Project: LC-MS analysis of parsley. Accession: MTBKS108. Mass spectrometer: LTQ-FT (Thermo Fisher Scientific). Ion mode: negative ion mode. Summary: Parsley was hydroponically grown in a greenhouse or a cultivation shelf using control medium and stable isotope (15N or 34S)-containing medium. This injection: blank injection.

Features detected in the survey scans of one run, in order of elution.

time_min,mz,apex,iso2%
84.49,1004.5803,8.9e2,-
84.55,1105.0177,1.1e3,-
84.60,581.6000,2.3e3,-
84.60,480.4535,1.6e3,-
84.60,736.6891,1.4e3,-
84.60,845.3244,1.3e3,-
84.60,408.2689,8.5e2,-
84.65,613.9225,1.3e3,-
84.65,480.4704,9.9e2,-
84.81,528.9721,7.4e2,-
84.87,613.8987,1.2e3,-
84.87,461.2549,1.2e3,-
84.92,736.6791,1.3e3,-
84.92,850.0159,9.5e2,-
84.92,581.5790,9.0e2,-
84.97,526.1932,1.1e3,-
84.97,441.9992,8.0e2,-
84.97,740.5241,7.0e2,-
85.03,743.4665,7.8e2,-
85.08,470.3492,9.5e2,-
85.13,526.2293,2.1e3,-
85.13,634.4803,1.2e3,-
85.13,958.9559,7.3e2,-
85.13,1112.7028,7.0e2,-
85.19,313.2388,1.1e3,-
85.19,1348.9352,8.0e2,-
85.24,581.6109,1.6e3,-
85.24,526.2205,1.5e3,-
85.24,480.4646,1.3e3,-
85.24,552.5272,1.1e3,-
85.24,690.6589,9.3e2,-
85.24,442.0279,7.8e2,-
85.24,480.4781,7.1e2,-
85.35,442.0127,1.0e3,-
85.40,408.2683,1.0e3,-
85.45,744.9531,2.2e3,-
85.45,243.1605,1.5e3,-
85.45,1227.7846,7.5e2,-
85.51,804.5059,2.7e3,-
85.51,526.2127,1.7e3,-
85.51,787.4478,1.5e3,-
85.51,490.1303,1.4e3,-
85.51,1104.9863,1.2e3,-
85.51,831.5020,1.2e3,-
85.51,524.1935,7.9e2,-
85.51,280.9833,7.5e2,-
85.56,526.1969,2.5e3,-
85.61,1105.0138,1.2e3,-
85.61,442.0217,8.5e2,-
85.66,480.4418,1.7e3,-
85.66,920.8322,7.7e2,-
85.72,581.5682,1.8e3,-
85.72,480.4270,1.3e3,-
85.77,526.1818,1.8e3,-
85.77,613.8768,1.3e3,-
85.88,738.5078,3.0e3,-
85.88,1088.7963,1.5e3,-
85.88,492.1274,1.3e3,-
85.88,849.9989,1.2e3,-
85.88,789.2878,8.5e2,-
85.93,581.5791,2.2e3,-
85.93,552.5062,1.4e3,-
85.93,442.0069,1.0e3,-
85.93,408.2683,8.6e2,-
85.93,381.0403,7.3e2,-
85.98,581.5954,2.6e3,-
85.98,613.9043,1.6e3,-
85.98,634.4800,1.0e3,-
85.98,1348.9365,8.8e2,-
86.03,649.9993,1.9e3,-
86.03,736.6591,1.3e3,-
86.03,690.6227,1.2e3,-
86.09,552.4998,1.1e3,-
86.09,442.0018,8.6e2,-
86.14,581.6067,2.1e3,-
86.14,380.9770,1.4e3,-
86.14,409.2793,8.4e2,-
86.14,356.2445,8.3e2,-
86.19,526.2246,1.4e3,-
86.19,484.3649,7.2e2,-
86.24,736.6842,1.4e3,-
86.24,480.4539,1.1e3,-
86.30,357.2470,1.5e3,-
86.35,634.4805,1.1e3,-
86.41,408.2688,1.1e3,-
86.46,325.2388,1.3e3,-
86.51,650.0099,2.3e3,-
86.51,613.9013,1.8e3,-
86.51,736.6746,1.7e3,-
86.51,690.6299,1.6e3,-
86.51,409.2708,1.2e3,-
86.51,502.2832,8.9e2,-
86.51,1227.7568,8.6e2,-
86.51,381.0441,7.8e2,-
86.51,619.3337,7.7e2,-
86.56,313.1814,8.1e2,-
86.56,587.3442,7.8e2,-
86.62,849.9777,1.0e3,-
86.67,613.8921,1.6e3,-
86.67,480.4394,1.5e3,-
86.67,552.5045,1.2e3,-
86.67,392.9772,1.1e3,-
86.72,526.1849,2.1e3,-
86.72,251.0718,1.5e3,-
86.72,526.1747,9.7e2,-
86.72,520.3425,7.8e2,-
86.72,920.8092,7.6e2,-
86.72,649.9779,7.5e2,-
86.77,1104.9620,1.2e3,-
86.83,409.2590,8.5e2,-
86.88,1381.1873,1.5e3,-
86.88,473.2831,1.2e3,-
86.88,441.9970,1.0e3,-
86.88,1227.7292,8.8e2,-
86.93,736.6664,1.4e3,-
86.93,339.2365,1.1e3,-
86.93,826.9560,8.4e2,-
86.99,581.5830,2.4e3,-
86.99,650.0023,2.2e3,-
86.99,1104.9806,1.3e3,-
86.99,1004.5321,8.4e2,-
86.99,442.0029,8.3e2,-
86.99,381.0388,7.0e2,-
87.04,408.2692,1.1e3,-
87.04,581.5573,8.4e2,-
87.04,776.9592,7.2e2,-
87.15,849.9938,1.1e3,-
87.15,502.2765,7.0e2,-
87.20,690.6379,1.1e3,-
87.20,442.0044,7.0e2,-
87.25,299.2234,1.0e3,-
87.25,560.9780,8.2e2,-
87.31,480.4528,1.7e3,-
87.31,850.0053,1.0e3,-
87.41,355.2857,7.2e2,-
87.46,207.0518,7.1e2,-
87.52,690.6418,1.4e3,-
87.57,526.2241,1.8e3,-
87.57,613.9243,1.4e3,-
87.57,736.7072,1.4e3,-
87.57,480.4653,1.2e3,-
87.57,1348.9368,7.1e2,-
87.62,325.1847,1.4e3,-
87.67,357.2470,1.3e3,-
87.73,380.9770,2.6e3,-
87.73,526.2068,2.1e3,-
87.83,581.5706,2.6e3,-
87.83,526.1851,2.4e3,-
87.83,613.8863,1.8e3,-
87.83,690.6185,1.8e3,-
87.83,480.4356,1.7e3,-
87.83,271.2283,7.8e2,-
87.88,480.4271,1.4e3,-
87.88,849.9749,1.2e3,-
87.88,649.9751,9.4e2,-
87.88,502.2676,8.3e2,-
87.88,552.4782,8.3e2,-
87.93,409.2542,1.0e3,-
87.93,1004.5114,1.0e3,-
87.93,789.2704,8.9e2,-
87.98,383.2808,2.8e3,-
88.04,1348.9357,9.8e2,-
88.04,1112.5297,7.5e2,-
88.09,578.9688,7.9e2,-
88.14,849.9959,1.1e3,-
88.14,526.2061,8.6e2,-
88.19,581.5797,2.3e3,-
88.19,649.9999,2.0e3,-
88.19,526.1916,2.0e3,-
88.19,442.0044,1.0e3,-
88.19,409.2618,9.6e2,-
88.19,381.0361,7.3e2,-
88.24,295.2282,1.8e3,-
88.24,749.4294,7.0e2,-
88.34,631.9646,1.8e3,-
88.34,408.2690,1.0e3,-
88.40,502.2754,9.2e2,-
88.40,849.9840,9.1e2,-
88.45,408.3124,8.6e2,-
88.45,743.4662,8.0e2,-
88.50,480.4444,1.3e3,-
88.50,690.6355,1.2e3,-
88.61,480.4557,1.7e3,-
88.61,1112.5487,7.6e2,-
88.66,581.5868,2.7e3,-
88.66,526.1986,2.3e3,-
88.66,480.4401,1.6e3,-
88.66,849.9959,1.5e3,-
88.66,442.0090,1.0e3,-
88.66,789.2837,9.6e2,-
88.76,581.5721,1.9e3,-
88.76,359.2627,1.2e3,-
88.82,327.2545,3.0e3,-
88.82,526.2145,1.6e3,-
88.87,581.6131,2.3e3,-
88.92,330.9802,9.6e2,-
88.97,485.2832,2.1e3,-
88.97,649.9796,9.2e2,-
89.02,251.0718,1.5e3,-
89.02,408.2689,1.1e3,-
89.07,581.5978,2.8e3,-
89.07,1105.0012,1.5e3,-
89.07,502.2857,8.4e2,-
89.07,789.2943,8.1e2,-
89.12,920.8383,8.7e2,-
89.12,516.2347,8.1e2,-
89.17,736.6721,1.7e3,-
89.17,251.0717,1.1e3,-
89.28,786.4456,1.8e3,-
89.28,581.5665,1.5e3,-
89.28,409.2688,9.1e2,-
89.33,581.5925,3.0e3,-
89.33,650.0093,2.6e3,-
89.33,526.2014,2.6e3,-
89.33,613.8997,1.9e3,-
89.33,381.2321,1.9e3,-
89.33,480.4472,1.9e3,-
89.33,690.6331,1.8e3,-
89.33,552.5110,1.6e3,-
89.33,442.0097,1.3e3,-
89.33,408.2683,1.1e3,-
89.33,1004.5473,1.1e3,-
89.33,1227.7661,8.4e2,-
89.33,381.0443,7.8e2,-
89.33,777.4677,7.2e2,-
89.38,1078.7663,1.1e3,-
89.38,281.0706,8.3e2,-
89.43,526.2071,2.2e3,-
89.43,957.1347,7.0e2,-
89.48,480.4544,1.2e3,-
89.53,908.9600,8.8e2,-
89.53,789.2777,7.4e2,-
89.58,581.5773,2.4e3,-
89.64,649.9913,2.0e3,-
89.64,526.1788,1.2e3,-
89.64,480.4266,1.0e3,-
89.69,581.6018,2.9e3,-
89.74,526.1876,2.0e3,-
89.74,251.0717,1.2e3,-
89.74,411.3120,7.2e2,-
89.81,480.4349,1.5e3,-
89.81,373.1871,7.5e2,-
89.81,1112.5253,7.1e2,-
89.86,341.2522,8.6e2,-
89.86,795.9529,7.1e2,-
89.91,381.2321,2.6e3,-
89.91,444.9731,8.7e2,-
90.01,789.2905,8.3e2,-
90.06,526.2100,2.5e3,-
90.06,650.0256,2.4e3,-
90.06,613.9130,1.9e3,-
90.06,1088.7962,1.7e3,-
90.06,1079.7707,1.3e3,-
90.06,552.5239,1.2e3,-
90.06,442.0208,1.2e3,-
90.06,570.1989,9.9e2,-
90.06,409.2783,9.2e2,-
90.06,650.0377,9.0e2,-
90.06,581.6155,8.9e2,-
90.06,480.4651,7.4e2,-
90.06,531.3182,7.1e2,-
90.11,480.4532,1.6e3,-
90.11,385.2964,8.7e2,-
90.11,502.2879,8.4e2,-
90.17,1227.7632,8.7e2,-
90.17,920.8341,8.0e2,-
90.17,356.4608,7.5e2,-
90.22,480.4384,1.9e3,-
90.22,409.2623,1.3e3,-
90.27,251.0719,1.2e3,-
90.27,442.0134,1.1e3,-
90.27,409.2718,9.3e2,-
90.32,581.5909,2.8e3,-
90.32,650.0096,2.6e3,-
90.32,526.2015,2.5e3,-
90.32,1381.2256,2.1e3,-
90.32,480.4474,1.9e3,-
90.32,613.8991,1.9e3,-
90.32,794.4769,1.8e3,-
90.32,854.4882,1.7e3,-
90.32,552.5104,1.5e3,-
90.32,1079.7702,1.5e3,-
90.32,805.5091,1.3e3,-
90.37,1348.9360,8.5e2,-
90.37,595.2974,7.2e2,-
90.37,399.2757,7.1e2,-
90.42,610.9752,9.4e2,-
90.42,743.4664,9.2e2,-
90.42,299.2595,8.4e2,-
90.42,439.3070,7.2e2,-
90.47,371.2807,1.0e3,-
90.52,481.3652,1.6e3,-
90.52,408.2689,1.3e3,-
90.52,353.2702,1.1e3,-
90.52,427.3069,7.6e2,-
90.57,581.6045,1.8e3,-
90.57,526.2174,1.7e3,-
90.57,291.1606,9.7e2,-
90.62,581.5741,2.4e3,-
90.62,613.8833,1.7e3,-
90.62,480.4337,1.5e3,-
90.67,1227.7729,1.1e3,-
90.67,557.3337,8.3e2,-
90.67,337.2750,7.1e2,-
90.72,613.9060,1.7e3,-
90.72,736.6754,1.7e3,-
90.72,1004.5568,9.4e2,-
90.78,526.1962,2.6e3,-
90.78,442.0073,1.1e3,-
90.78,1004.5425,1.1e3,-
90.78,789.2898,1.0e3,-
90.78,502.2814,8.4e2,-
90.83,581.5989,2.5e3,-
90.83,650.0191,2.3e3,-
90.83,690.6434,1.6e3,-
90.83,850.0197,1.2e3,-
90.83,442.0177,1.0e3,-
90.83,789.3056,8.6e2,-
90.83,502.2914,7.9e2,-
90.88,526.2087,2.4e3,-
90.88,480.4499,1.7e3,-
90.88,408.2691,1.3e3,-
90.88,409.2746,9.8e2,-
90.88,381.0490,8.4e2,-
90.88,920.8571,7.3e2,-
90.93,409.2647,1.2e3,-
90.93,746.4953,7.9e2,-
90.93,526.1817,7.0e2,-
90.98,526.2154,2.1e3,-
90.98,736.6953,1.7e3,-
90.98,613.9156,1.6e3,-
90.98,442.0246,1.0e3,-
91.03,581.6264,2.7e3,-
91.03,650.0517,2.3e3,-
91.03,409.2963,1.3e3,-
91.03,483.3331,8.4e2,-
91.08,628.9650,7.3e2,-
91.13,480.4698,2.0e3,-
91.13,1105.0536,1.4e3,-
91.13,858.9631,8.3e2,-
91.13,513.3437,7.3e2,-
91.18,297.2439,3.0e3,-
91.18,1348.9350,1.2e3,-
91.18,539.3595,8.4e2,-
91.18,397.2964,8.3e2,-
91.18,531.2811,7.5e2,-
91.18,786.4439,7.4e2,-
91.23,442.0303,1.3e3,-
91.23,251.0717,1.0e3,-
91.23,1004.5982,1.0e3,-
91.28,526.2306,2.3e3,-
91.28,613.9395,1.4e3,-
91.28,480.4762,1.2e3,-
91.33,526.2370,1.5e3,-
91.33,313.2389,1.4e3,-
91.33,480.4622,9.4e2,-
91.33,409.2959,8.6e2,-
91.43,526.2230,2.4e3,-
91.43,408.2685,1.4e3,-
91.48,399.3121,1.0e3,-
91.48,330.9802,8.4e2,-
91.53,581.5799,2.1e3,-
91.53,341.2702,1.5e3,-
91.59,408.2689,1.5e3,-
91.59,251.0719,9.2e2,-
91.59,1118.8759,7.3e2,-
91.64,581.5857,2.8e3,-
91.64,650.0039,2.7e3,-
91.64,736.6686,1.9e3,-
91.64,690.6288,1.8e3,-
91.64,849.9983,1.2e3,-
91.64,409.2696,1.1e3,-
91.64,920.8283,9.5e2,-
91.64,425.3276,8.2e2,-
91.69,526.1865,1.7e3,-
91.69,649.9882,1.2e3,-
91.69,552.4964,8.9e2,-
91.69,597.3135,8.7e2,-
91.69,855.4910,7.7e2,-
91.74,613.9085,1.9e3,-
91.79,311.2231,7.9e2,-
91.94,650.0499,2.2e3,-
91.94,409.2960,1.1e3,-
91.94,681.9611,9.9e2,-
91.94,448.2621,7.8e2,-
91.94,387.2759,7.6e2,-
91.99,1112.4641,8.3e2,-
91.99,945.9431,7.4e2,-
92.04,581.5929,2.5e3,-
92.04,650.0175,2.3e3,-
92.04,480.4494,1.9e3,-
92.04,736.6840,1.7e3,-
92.04,613.9023,1.7e3,-
92.04,690.6440,1.5e3,-
92.04,552.5156,1.3e3,-
92.04,850.0154,1.3e3,-
92.04,442.0149,1.2e3,-
92.04,650.0064,1.1e3,-
92.04,789.3023,9.0e2,-
92.04,485.3488,8.7e2,-
